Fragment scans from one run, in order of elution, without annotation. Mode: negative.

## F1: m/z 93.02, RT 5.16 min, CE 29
91.92 14
92.86 100

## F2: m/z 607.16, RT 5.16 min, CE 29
417.12 1
435.27 4
444.93 1
453.32 3
463.04 5
477.07 2
481.13 2
505.09 5
518.37 1
519.03 14
523.04 100
536.94 71
547.15 16
565.16 33

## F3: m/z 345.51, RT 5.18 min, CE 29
313.24 100
314.29 25
327.17 4
331.31 29
332.40 7

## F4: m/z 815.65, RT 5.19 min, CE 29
277.07 2
537.42 62
538.46 14
555.45 2
559.33 100
560.45 26
577.40 2

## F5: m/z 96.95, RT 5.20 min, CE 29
52.66 2
96.75 100

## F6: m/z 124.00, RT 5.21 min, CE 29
59.89 9
61.73 30
79.18 6
79.83 18
80.80 5
90.77 18
92.96 1
96.92 3
104.88 8
123.84 100

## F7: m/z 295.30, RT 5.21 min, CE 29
124.96 1
170.93 76
171.95 5
179.06 2
184.97 3
185.99 4
195.14 2
198.16 2
209.98 1
237.14 1
251.26 2
277.16 100
278.22 14
295.24 2

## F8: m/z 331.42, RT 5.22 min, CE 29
299.26 1
313.36 100
314.36 20
331.37 25

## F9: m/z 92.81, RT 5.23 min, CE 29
91.70 8
92.70 100

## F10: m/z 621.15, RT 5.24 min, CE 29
364.59 1
435.28 1
449.11 2
453.33 2
477.28 2
495.18 1
519.05 5
532.98 4
537.02 100
551.11 15
561.02 8
579.06 14

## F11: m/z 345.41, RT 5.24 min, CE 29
313.34 100
314.29 24
327.25 3
331.23 28
332.33 8

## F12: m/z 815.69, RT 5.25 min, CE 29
277.19 2
537.38 63
538.44 14
555.52 3
559.31 100
560.37 26
577.26 1

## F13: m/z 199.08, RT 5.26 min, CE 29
181.06 6
181.99 1
183.00 2
199.05 100

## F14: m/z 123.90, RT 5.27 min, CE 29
59.73 7
61.77 28
68.97 2
79.82 26
80.97 1
90.74 21
96.89 1
104.98 7
105.86 1
123.80 100

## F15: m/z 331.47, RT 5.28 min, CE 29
313.28 100
314.27 21
331.19 24

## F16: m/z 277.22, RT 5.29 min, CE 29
191.06 2
192.08 3
206.03 1
233.18 100
234.18 17

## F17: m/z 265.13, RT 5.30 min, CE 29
96.80 100
265.03 3

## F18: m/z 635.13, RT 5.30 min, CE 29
449.04 2
467.13 4
491.12 3
509.27 1
533.18 4
551.10 100
575.15 4
593.16 9

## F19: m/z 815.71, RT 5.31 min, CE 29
277.31 2
537.35 53
538.39 12
555.42 2
559.29 100
560.35 27
577.44 2

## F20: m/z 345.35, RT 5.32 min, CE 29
313.26 100
314.24 23
327.27 3
331.28 29
332.36 7

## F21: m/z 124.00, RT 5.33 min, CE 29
95.94 4
96.92 14
123.67 100

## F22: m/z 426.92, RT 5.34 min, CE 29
213.14 100

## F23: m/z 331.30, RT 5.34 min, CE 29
313.20 100
314.22 24
331.28 27

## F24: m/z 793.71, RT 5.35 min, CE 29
224.95 4
255.30 1
537.37 100
538.38 24
539.51 3
555.41 3
701.81 4

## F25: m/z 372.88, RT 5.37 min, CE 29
283.20 2
309.24 1
311.22 100
329.28 5
331.57 1
340.39 2
341.33 49
353.06 1
354.33 10
355.54 5
356.32 1
357.19 3
359.37 11
371.15 1

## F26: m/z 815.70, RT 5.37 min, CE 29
537.37 49
538.37 10
555.36 3
559.32 100
560.39 24
577.36 2

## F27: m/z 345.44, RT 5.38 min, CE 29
313.27 100
314.31 22
327.19 2
331.34 27
332.26 7

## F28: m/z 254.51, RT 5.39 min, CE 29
182.99 1
230.11 1
233.38 2
234.44 19
235.40 2
237.20 1
254.40 100

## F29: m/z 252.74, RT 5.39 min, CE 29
209.10 2
232.29 15
233.47 79
234.26 3
252.51 100

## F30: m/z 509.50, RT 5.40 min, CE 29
252.45 4
253.40 96
254.34 100
255.36 3
491.41 1

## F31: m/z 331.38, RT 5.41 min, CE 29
313.22 100
314.23 24
331.20 25

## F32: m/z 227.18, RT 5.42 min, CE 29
181.11 1
183.15 1
197.89 1
208.26 2
209.17 3
211.22 1
227.17 100

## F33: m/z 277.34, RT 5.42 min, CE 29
179.17 9
191.02 2
205.11 1
233.20 100
234.28 20
256.79 2
257.43 1
258.50 3
259.12 43
260.07 11
261.33 2
275.26 31

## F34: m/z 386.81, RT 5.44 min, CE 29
283.39 1
325.23 100
326.17 2
339.42 2
341.41 2
343.19 2
345.32 2
353.48 3
355.42 3
359.38 1
368.25 5
371.28 17
372.28 3
387.15 3

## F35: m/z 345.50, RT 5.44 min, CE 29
313.22 100
314.20 24
327.24 2
331.30 28
332.27 7

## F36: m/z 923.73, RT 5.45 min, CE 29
468.30 13
469.36 6
483.35 24
484.35 7
526.32 3
541.31 32
597.38 8
598.52 3
613.37 5
614.33 14
615.43 7
891.56 17
893.63 100
894.65 58

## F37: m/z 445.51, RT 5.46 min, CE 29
191.03 12
192.12 2
295.24 5
296.19 1
313.26 100
314.29 21
331.32 18
332.39 6
415.33 42
416.39 12
427.43 15
428.51 5

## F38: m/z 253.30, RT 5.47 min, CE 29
82.87 6
139.13 1
142.71 2
160.83 4
178.93 4
207.99 2
209.11 9
210.03 3
224.69 2
233.00 7
234.46 16
235.22 100
236.22 21
253.20 47

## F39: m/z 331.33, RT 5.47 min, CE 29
313.31 100
314.35 23
331.32 24

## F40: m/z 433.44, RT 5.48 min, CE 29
152.83 100
153.79 3
170.88 6
277.10 16
278.18 2
388.51 2
389.30 10
390.31 3
415.35 9
416.46 3

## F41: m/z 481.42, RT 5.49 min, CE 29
244.92 7
253.11 2
409.30 100
410.44 16
425.33 3

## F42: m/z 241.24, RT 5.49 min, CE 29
179.15 1
181.07 57
195.70 4
197.00 5
198.13 2
207.99 1
222.16 2
223.16 7
224.50 23
225.13 80
241.12 100

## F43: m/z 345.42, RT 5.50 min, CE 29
313.26 100
314.22 23
327.33 1
331.28 29
332.27 8

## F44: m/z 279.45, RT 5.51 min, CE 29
82.89 1
205.21 1
234.25 4
235.12 2
236.10 2
243.21 3
248.13 2
259.25 3
261.08 100
262.18 17
263.50 1
265.15 1
276.21 5
279.26 3

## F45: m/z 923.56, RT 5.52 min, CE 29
468.27 14
469.34 4
482.59 4
483.33 22
484.36 6
526.29 3
541.22 32
597.43 7
613.34 7
614.39 15
615.34 5
891.53 16
893.59 100
894.60 51

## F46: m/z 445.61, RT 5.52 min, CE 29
191.03 13
192.08 2
295.19 5
296.28 1
313.28 100
314.23 21
331.32 18
332.37 4
415.34 40
416.40 14
427.41 14
428.42 6

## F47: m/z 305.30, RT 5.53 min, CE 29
287.27 100

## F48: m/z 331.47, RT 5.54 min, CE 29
313.28 100
314.31 22
331.28 25

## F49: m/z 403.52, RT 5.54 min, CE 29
148.92 10
149.92 1
295.20 1
313.27 79
314.22 17
331.34 16
332.32 4
385.40 2
387.27 100
388.30 31

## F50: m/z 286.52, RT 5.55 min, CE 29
149.15 3
199.01 4
222.24 2
239.10 100
240.23 24
241.18 7
243.33 4
252.99 3
265.33 8
266.48 45
267.40 13
268.24 14
269.13 5
286.41 37

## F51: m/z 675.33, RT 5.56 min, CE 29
235.08 7
253.11 1
277.19 2
287.11 4
305.17 5
323.19 1
397.23 100
415.17 30
641.72 5
642.82 3
643.64 2
655.70 2
656.83 1

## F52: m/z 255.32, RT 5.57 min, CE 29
237.13 10
238.32 2
255.18 100

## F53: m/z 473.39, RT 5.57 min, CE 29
205.06 14
206.10 3
267.19 4
268.15 1
416.36 1
443.39 2
444.48 1
457.42 13
458.39 17
459.50 3
473.39 100

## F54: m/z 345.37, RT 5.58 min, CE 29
313.31 100
314.23 23
327.32 1
331.29 29
332.29 8

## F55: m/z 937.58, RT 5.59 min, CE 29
482.32 1
497.28 4
540.31 3
555.30 34
611.46 1
627.43 1
628.36 4
629.42 1
905.17 1
905.77 4
907.59 100
908.66 24

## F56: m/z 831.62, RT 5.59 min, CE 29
240.98 18
255.25 47
277.36 18
297.13 14
391.30 64
553.31 100
554.34 17
571.42 22
575.39 26
699.76 63
700.77 13
741.77 55
742.87 16
754.57 17

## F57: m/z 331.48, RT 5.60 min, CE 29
313.18 100
314.27 24
331.34 22

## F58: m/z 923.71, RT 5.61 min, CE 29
468.27 13
482.44 13
483.37 27
484.33 7
497.31 11
541.38 32
555.29 27
597.44 7
613.40 6
614.41 15
615.52 5
891.67 15
893.70 100
894.66 55

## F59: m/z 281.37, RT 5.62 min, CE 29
94.94 2
96.89 2
197.33 2
210.26 2
237.44 2
238.27 4
245.73 7
252.27 2
261.32 3
262.17 5
263.14 83
264.28 23
265.49 2
281.30 100

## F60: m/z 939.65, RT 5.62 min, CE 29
497.27 4
498.25 2
541.32 1
555.25 13
556.26 17
611.29 1
628.24 3
629.27 2
630.33 1
905.72 2
907.60 100
908.63 72
909.64 36
910.75 1

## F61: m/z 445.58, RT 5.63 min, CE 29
190.93 12
191.99 1
295.36 6
296.36 1
313.29 100
314.32 21
331.31 20
332.37 4
360.18 1
415.43 42
416.47 12
427.45 14
428.41 6

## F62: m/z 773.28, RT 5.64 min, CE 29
277.21 100
513.09 8
641.71 10

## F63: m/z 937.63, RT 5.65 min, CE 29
482.38 1
497.15 3
540.32 3
555.25 37
611.28 1
627.55 2
628.36 4
629.36 1
904.82 1
905.56 4
907.52 100
908.61 37

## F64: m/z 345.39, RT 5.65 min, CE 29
313.38 100
314.33 22
327.35 1
331.32 27
332.31 8

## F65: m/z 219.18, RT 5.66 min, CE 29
132.81 30
133.88 11
134.82 3
146.97 9
148.06 15
149.04 2
162.08 4
175.95 4
189.24 1
190.15 4
203.11 1
204.06 2
205.13 2
219.01 100

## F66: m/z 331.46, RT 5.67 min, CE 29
313.20 100
314.24 24
331.27 26

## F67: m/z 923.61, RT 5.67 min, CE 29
468.35 16
482.32 37
483.28 33
497.20 39
498.29 16
541.39 28
555.24 64
597.37 7
614.36 15
627.27 13
891.60 10
893.63 100
894.62 52
905.58 11

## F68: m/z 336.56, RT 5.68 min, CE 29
209.13 7
250.11 5
288.96 6
290.26 9
291.28 12
304.15 5
309.41 7
315.41 45
316.48 12
317.51 100
319.22 70
320.23 30
322.43 7
333.53 5

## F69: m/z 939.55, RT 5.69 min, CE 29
482.31 1
497.21 4
498.32 2
555.31 16
556.33 17
627.37 1
628.32 3
629.28 3
905.68 2
906.84 6
907.78 100
908.68 70
909.65 38
910.65 2

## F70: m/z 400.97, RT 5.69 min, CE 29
150.94 22
302.16 19
311.35 100
325.01 21
329.48 59
331.34 25
356.57 51
357.23 18
371.62 20
374.41 18
383.19 54
384.33 31
386.72 25
387.40 30

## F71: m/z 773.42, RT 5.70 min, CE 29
277.25 100
513.04 10
641.65 2

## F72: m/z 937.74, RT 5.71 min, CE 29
482.30 2
497.18 4
540.35 3
555.25 41
611.23 1
627.28 2
628.26 4
629.33 2
905.56 6
907.70 100
908.63 55

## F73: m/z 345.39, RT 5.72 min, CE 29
313.33 100
314.30 22
327.30 1
331.28 28
332.30 7

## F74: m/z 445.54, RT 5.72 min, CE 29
190.99 12
192.11 2
295.32 5
296.33 2
313.27 100
314.28 21
331.33 19
332.38 5
415.30 40
416.38 14
427.41 14
428.48 5

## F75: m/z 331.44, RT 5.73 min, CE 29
313.28 100
314.28 23
331.33 26

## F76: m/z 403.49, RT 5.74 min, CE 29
148.84 11
149.99 1
295.29 2
313.29 77
314.23 17
331.28 17
332.26 4
349.32 1
367.22 1
385.38 3
387.24 100
388.29 30

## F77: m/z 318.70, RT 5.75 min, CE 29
181.19 1
192.13 1
224.96 1
275.32 1
284.95 3
285.79 2
297.49 6
298.66 60
299.65 6
303.27 2
318.60 100

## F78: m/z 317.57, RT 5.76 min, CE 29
219.06 1
272.86 1
275.45 1
297.53 26
298.56 100
317.39 23

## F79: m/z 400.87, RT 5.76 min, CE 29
295.30 20
311.22 77
326.50 23
339.46 23
356.41 100
357.27 77
369.73 38
373.51 34
375.11 17
381.39 52
383.45 39
384.37 18
385.48 16
400.68 46

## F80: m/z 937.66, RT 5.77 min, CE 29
482.25 1
497.32 4
540.25 4
555.25 42
611.55 1
627.36 2
628.39 5
629.49 2
905.59 7
907.61 100
908.61 43

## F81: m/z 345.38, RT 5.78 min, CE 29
313.35 100
314.34 19
327.41 1
331.37 28
332.37 7

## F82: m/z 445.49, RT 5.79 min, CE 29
191.09 12
192.02 2
295.19 5
296.35 1
313.24 100
314.26 21
331.33 19
332.38 5
415.47 41
416.43 13
427.41 15
428.39 5

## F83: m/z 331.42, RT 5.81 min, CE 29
313.28 100
314.27 22
331.25 25

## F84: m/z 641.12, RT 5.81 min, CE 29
283.23 100
507.39 2
609.62 6
610.67 2

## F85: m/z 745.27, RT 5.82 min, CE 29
249.26 43
255.11 12
256.28 2
277.13 100
278.18 2
311.28 2
391.28 2
413.27 5
483.37 1
485.11 6
487.31 3
505.43 2
513.23 8
655.71 1

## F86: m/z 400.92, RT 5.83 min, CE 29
229.29 10
249.73 8
258.92 10
269.22 10
280.14 9
283.03 13
311.28 100
344.22 33
356.83 12
369.47 18
383.01 50
383.64 47
386.49 34
401.10 10

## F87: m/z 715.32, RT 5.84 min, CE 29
283.27 100
356.74 2
533.54 1
641.03 2

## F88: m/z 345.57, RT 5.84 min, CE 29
313.38 100
314.34 20
327.36 1
331.30 26
332.31 7

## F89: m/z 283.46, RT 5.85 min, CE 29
254.31 1
265.24 52
266.17 21
283.22 100

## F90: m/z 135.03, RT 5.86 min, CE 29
60.81 2
61.80 2
74.85 3
88.92 1
90.73 15
101.67 1
102.61 4
107.00 1
116.32 6
116.97 10
135.00 100

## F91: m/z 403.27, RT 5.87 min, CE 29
148.79 10
295.29 1
313.27 70
314.29 13
331.35 16
332.44 3
357.96 1
385.45 2
387.43 100
388.41 20

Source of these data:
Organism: Nicotiana tabacum
Preparation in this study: Lyophilized leaf (6 mg) extracted in methanol with recovery standards on a MicroLab STAR system; split for LC and GC. LC-MS on Thermo LTQ in positive and negative ion modes.
Method: LC-MS negative ion mode, Thermo LTQ
Strain: White Burley
Material: leaf
Study: M-CMV infected Nicotiana tabacum
